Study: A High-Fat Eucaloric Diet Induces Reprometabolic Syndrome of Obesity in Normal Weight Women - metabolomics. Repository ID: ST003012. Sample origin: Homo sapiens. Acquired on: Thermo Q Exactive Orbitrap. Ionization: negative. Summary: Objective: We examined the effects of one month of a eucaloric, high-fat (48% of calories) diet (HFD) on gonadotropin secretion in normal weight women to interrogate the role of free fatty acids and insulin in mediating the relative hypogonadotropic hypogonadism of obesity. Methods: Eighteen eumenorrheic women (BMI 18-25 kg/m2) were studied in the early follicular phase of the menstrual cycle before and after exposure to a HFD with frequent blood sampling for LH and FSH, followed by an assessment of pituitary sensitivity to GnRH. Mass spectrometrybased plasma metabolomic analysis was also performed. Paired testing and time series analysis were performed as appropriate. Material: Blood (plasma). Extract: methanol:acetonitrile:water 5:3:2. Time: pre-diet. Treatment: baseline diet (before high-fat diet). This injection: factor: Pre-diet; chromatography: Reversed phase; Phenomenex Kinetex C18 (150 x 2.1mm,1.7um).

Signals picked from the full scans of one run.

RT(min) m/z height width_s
0.06 115.002 1.4e4 3
0.10 131.035 1.2e4 4
0.11 168.077 9.6e3 9
0.12 115.002 1.4e4 7
0.12 292.946 9.5e3 7
0.13 131.035 1.3e4 4
0.14 112.026 1.1e4 20
0.14 172.964 1.3e4 4
0.15 183.040 9.7e3 11
0.17 150.961 1.1e4 20
0.18 234.932 1.2e4 20
0.18 162.019 1.0e4 16
0.18 181.072 1.0e4 7
0.18 198.051 1.0e4 16
0.18 142.061 9.8e3 13
0.18 136.969 9.8e3 19
0.18 195.052 9.7e3 13
0.19 139.943 1.0e4 25
0.20 72.992 1.5e5 12
0.20 115.002 1.6e4 6
0.20 157.005 1.2e4 17
0.20 272.861 9.6e3 16
0.21 187.062 9.5e3 8
0.22 131.035 1.5e4 5
0.22 172.949 1.3e4 21
0.22 370.869 1.2e4 18
0.22 332.884 1.1e4 19
0.22 164.956 1.0e4 19
0.22 172.951 1.0e4 4
0.22 172.964 1.2e4 7
0.22 176.894 9.5e3 17
0.24 131.035 1.1e4 14
0.25 72.992 1.5e5 6
0.30 172.964 1.2e4 8
0.30 86.006 9.7e3 10
0.31 115.002 1.4e4 6
0.33 93.008 3.2e4 3
0.36 144.974 1.1e4 17
0.36 200.910 1.0e4 22
0.38 116.924 4.5e4 13
